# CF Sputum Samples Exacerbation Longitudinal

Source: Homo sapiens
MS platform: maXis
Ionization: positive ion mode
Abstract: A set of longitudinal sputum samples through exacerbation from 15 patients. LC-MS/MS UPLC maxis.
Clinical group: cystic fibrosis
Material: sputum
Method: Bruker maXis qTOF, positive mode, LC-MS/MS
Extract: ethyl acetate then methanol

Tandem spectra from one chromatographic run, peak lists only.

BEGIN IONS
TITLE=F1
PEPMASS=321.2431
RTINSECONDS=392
104.109 100
314.924 91
118.920 88
136.941 78
184.075 78
139.034 77
177.959 77
280.910 77
223.866 76
272.929 75
277.143 74
223.949 72
162.945 70
217.964 69
226.901 69
290.901 69
321.246 68
219.937 67
263.900 67
254.918 66
127.007 65
251.906 65
END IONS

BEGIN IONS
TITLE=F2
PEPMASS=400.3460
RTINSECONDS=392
339.221 100
321.219 53
261.082 39
162.117 34
340.220 34
137.142 34
351.225 33
373.860 33
85.039 31
163.016 30
367.172 30
331.214 30
295.198 29
313.229 29
125.001 29
283.119 29
341.175 29
357.232 29
358.261 29
260.141 28
359.188 28
257.091 27
END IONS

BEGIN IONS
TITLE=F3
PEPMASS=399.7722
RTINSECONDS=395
331.222 100
344.071 92
321.215 85
184.076 85
339.224 61
331.387 56
351.677 56
255.132 53
283.268 52
322.235 51
364.853 49
295.190 47
314.908 45
350.871 45
189.000 44
231.139 44
350.010 44
313.098 43
341.227 43
358.265 43
352.154 42
378.783 42
END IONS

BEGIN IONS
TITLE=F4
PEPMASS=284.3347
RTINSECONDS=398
284.333 100
269.922 29
262.928 23
251.906 16
213.908 16
206.879 16
160.924 16
136.935 15
134.942 14
214.925 14
233.916 14
260.922 13
227.964 13
154.936 12
223.934 12
216.941 12
172.969 11
206.925 11
276.895 11
137.014 11
234.973 11
259.012 10
END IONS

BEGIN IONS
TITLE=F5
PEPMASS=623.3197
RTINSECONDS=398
623.318 100
283.022 54
341.309 53
461.272 48
443.257 38
284.024 28
203.054 25
444.266 24
357.054 24
605.311 22
342.303 21
176.996 17
194.995 16
476.000 16
254.983 16
540.012 15
489.828 14
478.001 14
446.772 13
505.336 13
526.841 13
558.036 13
END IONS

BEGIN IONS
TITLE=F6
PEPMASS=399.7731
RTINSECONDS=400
339.226 100
321.212 34
340.227 28
243.875 20
295.036 20
365.271 20
150.112 20
313.855 20
264.965 20
367.380 20
316.155 19
359.265 19
390.091 19
285.273 18
302.870 18
135.083 18
358.777 18
214.920 17
357.139 17
181.031 17
375.050 17
375.899 17
END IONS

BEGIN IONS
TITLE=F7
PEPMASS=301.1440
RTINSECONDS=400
136.931 100
194.913 83
269.911 63
195.910 62
213.934 61
224.044 60
205.890 58
214.922 52
164.970 51
246.934 51
102.929 50
141.152 50
214.902 50
213.891 46
244.917 46
248.938 46
252.266 46
202.908 45
290.908 43
216.923 42
273.113 42
212.923 41
END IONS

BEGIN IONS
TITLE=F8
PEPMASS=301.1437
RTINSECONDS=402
136.933 100
212.919 29
202.908 28
184.956 26
218.917 26
240.901 26
230.930 25
185.902 24
242.907 24
134.940 23
229.969 23
132.095 23
183.074 23
187.062 23
192.958 23
213.931 23
200.923 22
276.164 22
252.954 20
269.932 20
275.166 20
117.072 20
END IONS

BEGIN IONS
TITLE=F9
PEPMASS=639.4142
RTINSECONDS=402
639.415 100
494.814 14
494.566 11
491.279 10
571.778 10
552.218 9
500.831 9
133.089 8
498.264 8
634.781 7
438.807 7
355.145 7
424.882 7
622.044 7
177.113 7
458.892 7
435.843 6
595.281 6
380.015 6
535.776 6
480.805 6
502.832 6
END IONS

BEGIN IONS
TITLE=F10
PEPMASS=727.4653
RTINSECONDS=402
727.467 100
184.074 42
122.103 23
625.677 23
135.120 22
337.281 19
151.103 18
435.814 18
588.797 18
669.453 18
635.237 17
587.248 17
339.299 17
604.807 16
628.713 16
723.542 16
567.859 16
660.969 16
530.832 15
149.135 15
392.291 14
592.255 14
END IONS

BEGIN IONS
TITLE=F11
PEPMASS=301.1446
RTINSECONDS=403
136.931 100
154.946 53
172.954 51
290.887 41
210.967 39
200.945 36
220.975 35
192.955 34
194.911 34
214.925 34
118.922 32
212.914 30
196.945 28
233.940 25
260.125 25
146.014 25
213.920 24
247.988 24
278.906 23
236.963 22
162.944 21
214.852 21
END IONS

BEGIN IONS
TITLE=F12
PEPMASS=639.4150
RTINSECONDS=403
639.411 100
528.445 10
418.022 9
308.886 8
592.788 8
381.938 7
478.465 7
578.522 7
450.904 7
637.360 7
394.229 7
200.934 7
542.260 7
402.843 7
633.407 7
498.797 6
355.291 6
512.798 6
571.221 6
385.185 6
422.870 6
524.778 6
END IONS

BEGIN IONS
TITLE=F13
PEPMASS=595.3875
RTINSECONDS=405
595.390 100
527.300 13
465.245 10
526.296 9
520.274 8
264.010 7
494.787 7
470.519 7
424.829 7
400.199 6
567.479 6
377.254 6
264.130 6
173.129 6
419.333 6
466.259 6
302.148 6
436.870 5
406.895 5
528.295 5
397.861 5
458.833 5
END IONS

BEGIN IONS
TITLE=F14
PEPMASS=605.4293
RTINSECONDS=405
605.431 100
436.816 5
439.240 5
603.383 5
419.867 5
249.119 4
449.742 4
534.244 4
296.967 4
419.810 4
380.345 4
462.733 4
216.978 4
306.700 4
437.245 4
477.243 4
564.780 4
477.216 4
495.266 4
283.119 4
321.285 4
511.302 4
END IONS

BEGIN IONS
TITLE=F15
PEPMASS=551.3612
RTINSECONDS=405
551.361 100
462.267 7
490.838 7
502.779 6
313.214 6
510.003 6
465.230 6
165.060 6
467.282 6
444.256 6
548.294 6
279.201 5
383.297 5
479.253 5
313.101 5
357.222 5
530.369 5
448.283 5
530.772 5
199.099 5
388.897 5
545.960 4
END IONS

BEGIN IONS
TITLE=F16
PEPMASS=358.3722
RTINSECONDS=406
358.372 100
340.359 27
106.089 18
341.364 11
330.392 8
314.342 8
299.900 8
102.091 7
324.909 4
232.940 4
198.978 4
203.918 4
310.914 4
342.358 4
255.103 4
104.069 4
303.988 4
283.029 4
216.920 3
256.877 3
180.956 3
184.077 3
END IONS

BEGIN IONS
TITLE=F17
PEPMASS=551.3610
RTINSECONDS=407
551.360 100
442.516 9
119.088 7
420.806 7
430.802 7
501.695 7
334.121 6
472.827 6
519.512 6
201.021 6
183.214 6
253.149 6
495.302 6
342.303 6
466.835 6
425.194 5
123.042 5
341.311 5
509.243 5
427.828 5
480.867 5
489.335 5
END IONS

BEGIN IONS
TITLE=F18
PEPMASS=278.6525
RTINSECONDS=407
230.955 100
181.072 93
118.918 76
198.958 73
152.957 57
190.071 55
230.931 54
154.048 53
172.065 50
238.945 47
114.034 46
212.924 46
107.085 45
192.996 45
104.107 44
163.069 44
149.028 43
216.928 43
101.948 43
207.108 43
119.089 42
212.952 42
END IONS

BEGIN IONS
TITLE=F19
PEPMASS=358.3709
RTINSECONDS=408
358.374 100
340.358 22
297.336 18
314.340 15
327.904 14
319.899 12
123.040 12
242.928 12
278.919 11
316.923 11
102.093 10
268.968 10
163.016 10
290.897 10
197.904 10
249.996 10
306.909 10
330.880 10
138.931 9
184.080 9
106.087 9
216.914 9
END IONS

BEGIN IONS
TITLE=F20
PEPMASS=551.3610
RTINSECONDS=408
551.360 100
386.902 18
104.105 15
133.968 15
510.853 15
466.826 14
499.002 14
342.331 13
451.508 13
448.781 13
134.923 12
332.878 12
545.207 12
469.785 12
507.507 12
472.805 12
478.326 12
363.975 11
406.815 11
524.892 11
549.299 11
488.820 11
END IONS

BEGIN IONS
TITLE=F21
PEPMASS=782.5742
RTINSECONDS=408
782.571 100
184.075 90
723.498 35
146.980 33
724.490 30
601.513 29
438.869 23
365.032 21
188.104 20
138.055 19
147.122 19
604.381 19
187.152 19
605.723 18
658.776 18
478.313 17
684.725 17
688.736 17
600.503 16
656.229 16
389.317 16
597.726 16
END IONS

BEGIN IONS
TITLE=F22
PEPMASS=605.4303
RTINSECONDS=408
605.428 100
503.435 36
104.107 32
300.683 29
438.782 29
484.156 28
304.953 28
477.334 26
226.952 24
282.283 24
240.117 23
337.177 23
291.233 22
568.632 22
586.751 22
541.806 21
458.880 21
465.232 20
474.802 20
503.239 20
447.832 19
243.056 19
END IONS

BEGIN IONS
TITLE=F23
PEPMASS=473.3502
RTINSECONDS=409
473.350 100
359.260 3
244.918 2
277.220 2
135.120 2
265.257 2
444.184 2
200.066 2
125.003 2
336.928 2
348.861 2
399.988 2
169.018 2
238.956 2
367.244 2
387.321 2
137.009 2
370.183 2
322.188 2
242.919 2
305.162 2
351.430 2
END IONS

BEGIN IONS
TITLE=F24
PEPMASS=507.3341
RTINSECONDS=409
507.334 100
163.017 30
505.361 24
504.355 20
357.850 17
104.107 17
415.824 15
342.891 15
255.046 14
410.823 14
343.326 13
301.149 13
320.907 13
270.930 12
462.276 12
504.396 12
451.204 12
121.100 11
486.271 11
107.052 11
462.348 11
227.901 11
END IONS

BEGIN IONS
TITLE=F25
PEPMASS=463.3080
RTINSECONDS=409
463.307 100
399.363 23
388.893 21
251.938 21
351.218 20
394.862 20
258.036 19
328.892 19
186.087 18
380.959 18
254.938 17
362.390 17
144.044 17
320.850 17
266.909 17
346.986 17
363.266 17
156.075 16
301.833 16
335.213 15
299.901 15
244.940 15
END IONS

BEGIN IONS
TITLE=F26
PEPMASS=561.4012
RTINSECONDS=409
561.400 100
158.975 41
250.953 32
417.839 32
349.843 30
370.861 27
339.233 27
435.885 27
370.895 26
515.157 26
317.214 25
330.215 25
448.827 25
480.771 24
442.475 24
320.971 22
376.937 22
503.261 22
206.902 21
433.491 21
471.231 20
545.985 20
END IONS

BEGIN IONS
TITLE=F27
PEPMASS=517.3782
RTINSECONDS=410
517.378 100
451.208 16
395.487 16
479.078 10
429.213 10
334.882 10
385.013 10
155.013 9
394.850 9
420.288 9
421.950 8
449.240 8
506.539 8
301.177 8
387.188 8
437.182 8
457.963 8
481.067 8
432.166 8
439.816 7
454.847 7
484.785 7
END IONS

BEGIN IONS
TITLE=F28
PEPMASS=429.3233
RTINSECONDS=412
429.323 100
297.280 13
261.127 12
313.203 9
235.978 9
276.893 9
174.152 8
324.357 8
318.882 8
340.903 8
345.105 8
156.139 7
337.893 7
112.997 7
312.929 7
111.078 7
181.034 7
193.990 7
297.207 7
298.107 7
349.928 7
166.074 7
END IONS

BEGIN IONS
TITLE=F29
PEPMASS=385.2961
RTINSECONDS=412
385.295 100
143.999 13
215.901 13
320.871 12
104.111 12
251.843 12
290.897 12
326.378 12
269.925 12
278.069 12
336.048 12
354.879 11
173.116 11
214.928 11
234.848 11
265.043 11
166.061 11
214.048 11
300.107 11
160.921 11
337.213 11
176.962 10
END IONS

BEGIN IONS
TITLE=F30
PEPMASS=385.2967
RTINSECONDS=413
385.296 100
312.918 24
169.073 18
215.892 17
330.348 17
242.925 16
225.892 16
327.882 16
226.084 15
301.840 15
359.248 14
134.946 14
278.862 14
320.886 13
285.112 13
339.224 13
285.172 12
368.871 11
214.922 11
372.883 11
308.928 11
104.101 10
END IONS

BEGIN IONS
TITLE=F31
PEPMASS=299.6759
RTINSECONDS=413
184.076 100
104.109 97
136.930 91
192.953 62
149.031 55
266.958 53
246.284 49
181.125 48
244.831 47
112.994 45
228.971 45
255.002 43
131.001 43
158.041 43
296.055 43
234.929 41
255.896 41
267.906 41
194.913 41
224.101 39
164.968 37
240.944 35
END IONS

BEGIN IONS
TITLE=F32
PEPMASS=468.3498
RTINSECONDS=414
294.315 100
97.106 42
339.224 42
392.833 40
101.004 39
357.248 39
404.210 39
198.081 38
354.867 38
213.946 35
446.843 34
291.883 33
403.186 33
357.192 33
398.993 31
233.900 30
410.835 30
314.211 30
404.806 30
278.862 29
313.333 28
219.103 28
END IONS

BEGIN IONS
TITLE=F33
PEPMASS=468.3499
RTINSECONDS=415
294.318 100
295.321 32
312.327 27
98.984 13
155.010 12
392.296 10
466.329 9
313.326 8
446.850 7
350.379 6
370.882 6
137.128 6
239.131 6
321.217 6
296.875 5
339.219 5
296.322 5
292.910 5
407.180 5
423.337 5
447.041 5
324.052 5
END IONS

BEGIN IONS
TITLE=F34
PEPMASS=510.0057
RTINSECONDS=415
370.890 100
507.340 76
388.891 74
504.340 73
438.802 67
507.162 67
451.259 64
366.867 60
405.812 60
488.209 59
507.305 58
198.053 57
338.303 56
236.920 55
362.242 55
437.977 55
367.337 54
495.394 54
460.134 53
423.914 52
433.197 52
449.243 50
END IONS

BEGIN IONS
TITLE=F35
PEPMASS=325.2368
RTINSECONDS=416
186.223 100
262.932 66
260.940 47
187.229 43
266.032 43
268.926 43
216.920 42
319.365 40
280.940 38
298.210 38
318.871 34
194.934 34
171.947 32
278.922 30
159.978 30
274.928 29
315.850 29
214.051 28
258.081 28
144.920 27
278.949 27
313.154 27
END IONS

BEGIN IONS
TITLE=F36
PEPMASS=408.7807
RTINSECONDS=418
331.220 100
295.189 78
296.203 61
328.878 53
365.066 51
124.999 49
370.884 48
339.222 47
321.213 46
156.992 45
151.096 44
102.095 44
312.883 43
184.070 41
342.924 41
232.894 40
175.966 39
249.109 39
313.208 39
189.008 38
316.841 38
345.227 38
END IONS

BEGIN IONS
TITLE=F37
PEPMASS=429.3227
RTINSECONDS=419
429.324 100
312.907 11
312.693 8
330.927 8
311.298 8
184.073 7
206.931 7
238.120 7
136.998 7
269.919 7
125.002 7
221.955 7
338.219 7
151.018 7
356.342 7
332.856 6
141.034 6
330.898 6
331.230 6
226.910 6
245.045 6
389.270 5
END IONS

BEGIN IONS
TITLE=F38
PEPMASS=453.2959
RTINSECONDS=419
453.296 100
370.892 49
370.865 48
233.055 44
405.792 43
259.993 42
405.996 42
364.868 40
347.906 40
295.224 39
249.147 38
388.010 38
404.794 38
451.741 38
303.682 37
417.831 37
248.958 36
292.896 36
424.866 35
388.057 34
322.860 34
367.280 33
END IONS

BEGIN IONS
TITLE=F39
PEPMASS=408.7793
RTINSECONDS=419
313.212 100
304.362 68
290.914 68
277.160 64
349.226 63
169.835 61
337.030 61
307.928 60
296.690 59
163.145 58
242.932 58
184.076 57
341.237 57
386.276 57
339.235 56
315.794 55
133.096 54
280.083 54
345.205 54
232.949 54
211.062 52
352.876 51
END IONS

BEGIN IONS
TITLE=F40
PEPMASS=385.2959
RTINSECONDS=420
385.296 100
282.898 20
297.908 20
357.975 19
240.021 18
338.376 17
154.943 16
340.033 16
190.956 15
314.225 15
319.899 14
299.190 14
297.122 14
236.960 13
319.191 13
316.332 13
196.072 13
374.969 13
214.919 12
225.085 12
259.160 12
327.900 12
END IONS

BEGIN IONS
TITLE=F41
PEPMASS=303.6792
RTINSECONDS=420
262.928 100
244.915 74
265.104 60
104.109 59
185.907 56
252.959 56
236.907 55
186.948 53
222.887 53
267.173 52
187.111 51
236.057 51
258.910 51
139.013 50
184.080 50
220.936 49
238.993 48
247.009 48
273.152 48
241.881 47
254.916 47
269.919 46
END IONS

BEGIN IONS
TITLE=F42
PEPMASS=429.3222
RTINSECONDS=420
311.297 100
312.303 42
429.319 41
313.210 30
295.204 23
294.904 18
290.921 16
112.990 16
205.197 13
335.396 13
158.968 13
311.192 13
321.203 13
191.027 13
322.882 13
217.272 12
146.987 12
278.819 12
125.001 12
314.211 12
237.880 11
308.833 11
END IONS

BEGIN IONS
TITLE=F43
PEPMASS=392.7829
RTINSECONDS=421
149.020 100
337.213 91
317.214 74
391.242 68
150.035 63
339.227 62
353.942 62
341.260 59
240.941 58
257.806 58
351.871 58
308.910 57
321.895 56
331.076 54
265.143 53
278.866 53
319.184 53
294.896 52
212.923 51
276.713 51
247.137 50
304.896 50
END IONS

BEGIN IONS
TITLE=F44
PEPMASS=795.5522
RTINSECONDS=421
184.073 100
795.555 76
177.113 41
598.748 28
668.759 25
208.009 24
185.084 23
590.580 23
365.229 22
645.000 22
733.604 22
591.574 21
480.836 20
793.591 20
496.821 20
408.197 20
754.214 20
617.258 19
737.495 19
646.700 18
786.298 18
688.772 18
END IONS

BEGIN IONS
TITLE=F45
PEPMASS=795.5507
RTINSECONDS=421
795.549 100
184.075 72
478.335 20
526.325 19
465.855 17
606.570 16
418.234 16
656.790 16
695.673 16
598.753 15
697.685 15
484.325 15
511.307 14
710.725 14
793.404 14
607.580 13
647.717 13
656.591 13
563.561 13
733.525 13
735.562 13
585.749 12
END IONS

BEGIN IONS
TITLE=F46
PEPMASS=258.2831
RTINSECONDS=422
218.934 100
236.947 79
200.927 70
234.942 58
216.927 47
185.899 42
158.935 40
232.937 40
105.984 39
198.916 37
200.957 37
182.192 37
252.958 34
254.958 34
165.997 32
229.948 30
219.920 30
160.924 26
224.978 25
181.991 24
132.001 22
158.970 22
END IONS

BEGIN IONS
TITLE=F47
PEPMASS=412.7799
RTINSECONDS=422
339.228 100
322.214 86
370.891 84
357.236 80
321.212 78
388.895 77
345.212 74
352.878 64
339.347 52
372.250 52
285.112 47
382.868 47
271.730 45
355.201 45
286.316 45
349.232 45
364.765 45
320.207 44
335.177 44
343.215 43
354.872 42
235.068 42
END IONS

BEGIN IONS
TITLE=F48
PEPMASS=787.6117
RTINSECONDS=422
184.075 100
185.080 14
787.602 11
184.100 8
478.334 7
603.547 7
784.598 6
613.841 6
724.493 6
397.246 5
464.241 5
526.339 5
605.578 4
659.680 4
522.356 4
101.060 4
133.085 4
307.192 4
605.541 4
221.140 4
666.737 4
778.610 4
END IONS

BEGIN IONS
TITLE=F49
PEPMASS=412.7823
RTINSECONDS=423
339.220 100
337.210 56
340.226 41
364.180 41
321.213 39
370.886 33
323.243 28
363.865 28
364.271 27
250.153 26
162.960 24
331.222 24
345.161 24
388.903 24
278.145 23
343.178 23
335.862 23
290.904 22
356.872 22
389.900 22
324.905 22
325.221 22
END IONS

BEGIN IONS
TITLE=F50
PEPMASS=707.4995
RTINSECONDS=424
707.499 100
184.071 15
433.901 8
134.090 7
661.777 6
222.151 6
562.819 6
646.624 6
314.278 6
381.934 6
631.075 6
663.499 5
442.127 5
567.555 5
619.827 5
248.936 5
185.086 5
620.952 5
542.297 4
652.485 4
551.788 4
596.792 4
END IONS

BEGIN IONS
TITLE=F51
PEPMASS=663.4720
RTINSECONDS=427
663.476 100
488.292 9
168.070 9
502.319 9
592.759 9
511.118 9
566.105 9
137.016 8
186.078 8
569.805 8
203.109 8
321.025 8
572.259 8
558.305 7
520.256 7
460.279 7
589.135 7
287.138 7
527.216 7
584.863 7
606.756 7
524.222 6
END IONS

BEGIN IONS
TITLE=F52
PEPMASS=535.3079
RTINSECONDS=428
195.005 100
176.995 75
535.309 71
341.310 69
473.302 38
262.933 33
249.046 31
477.751 30
443.254 29
498.277 28
343.307 27
474.317 27
478.426 27
492.294 25
283.022 24
190.140 23
423.022 23
394.854 23
440.856 23
503.828 23
342.311 23
373.822 23
END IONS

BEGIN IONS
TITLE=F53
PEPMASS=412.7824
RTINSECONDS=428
339.229 100
322.218 89
352.883 69
321.209 64
104.111 53
408.173 50
265.273 46
334.885 46
327.043 44
216.984 43
266.055 42
343.199 42
300.918 40
359.259 40
342.909 39
295.204 38
301.864 38
279.907 38
345.183 38
353.272 38
411.275 38
315.193 37
END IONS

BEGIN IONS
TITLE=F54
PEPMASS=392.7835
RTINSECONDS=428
337.209 100
321.207 94
339.223 82
227.946 70
330.081 63
366.916 62
149.024 61
326.874 61
255.119 60
104.111 58
330.931 56
354.882 55
357.425 54
360.219 54
310.146 53
312.911 53
324.941 53
184.074 51
276.890 51
297.067 50
311.908 50
314.869 50
END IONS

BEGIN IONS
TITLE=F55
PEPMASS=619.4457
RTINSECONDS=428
619.446 100
292.904 8
527.207 8
557.407 8
177.111 7
494.854 7
518.782 7
395.210 6
379.961 6
586.245 6
343.890 6
184.077 6
354.980 6
445.763 6
513.361 6
123.040 5
178.116 5
392.331 5
500.221 5
322.857 5
555.225 5
504.354 5
END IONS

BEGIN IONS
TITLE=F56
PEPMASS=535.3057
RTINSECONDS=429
532.398 100
195.006 74
533.395 61
535.307 55
341.321 54
176.995 37
504.338 30
533.325 26
95.020 25
533.450 24
269.049 23
155.073 22
281.170 21
473.304 21
104.107 20
470.804 20
475.119 20
253.140 19
250.941 19
433.847 19
135.004 18
489.983 18
END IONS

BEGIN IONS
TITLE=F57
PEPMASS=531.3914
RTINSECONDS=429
531.394 100
473.307 3
231.036 3
195.010 3
140.149 3
383.940 3
175.992 3
241.980 2
330.772 2
247.072 2
350.904 2
456.878 2
153.003 2
250.947 2
426.862 2
184.075 2
325.307 2
402.855 2
416.896 2
505.357 2
240.929 2
299.921 2
END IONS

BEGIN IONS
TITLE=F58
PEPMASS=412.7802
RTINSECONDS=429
370.883 100
339.223 60
301.137 58
368.871 44
352.870 40
359.245 37
321.214 34
353.884 34
320.925 33
355.374 32
392.786 32
319.195 31
146.985 29
360.260 29
240.065 28
300.893 27
309.905 27
364.266 27
406.895 26
345.253 26
135.004 26
295.200 26
END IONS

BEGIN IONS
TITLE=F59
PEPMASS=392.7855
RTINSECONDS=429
313.204 100
331.220 90
308.914 72
357.722 72
321.207 69
295.186 64
312.116 59
261.168 51
372.876 50
354.916 49
349.657 48
384.209 47
331.975 46
280.087 45
364.264 45
334.274 45
339.228 44
137.130 43
325.246 43
341.179 42
375.239 42
330.837 41
END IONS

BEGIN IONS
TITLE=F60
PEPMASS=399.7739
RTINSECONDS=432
339.223 100
321.215 47
331.222 44
357.235 40
313.210 33
332.231 33
163.019 29
239.242 28
296.196 27
340.231 26
312.886 26
293.023 25
194.938 25
358.240 22
256.138 21
350.897 21
321.378 20
336.129 20
266.146 19
356.658 19
357.888 19
367.366 18
END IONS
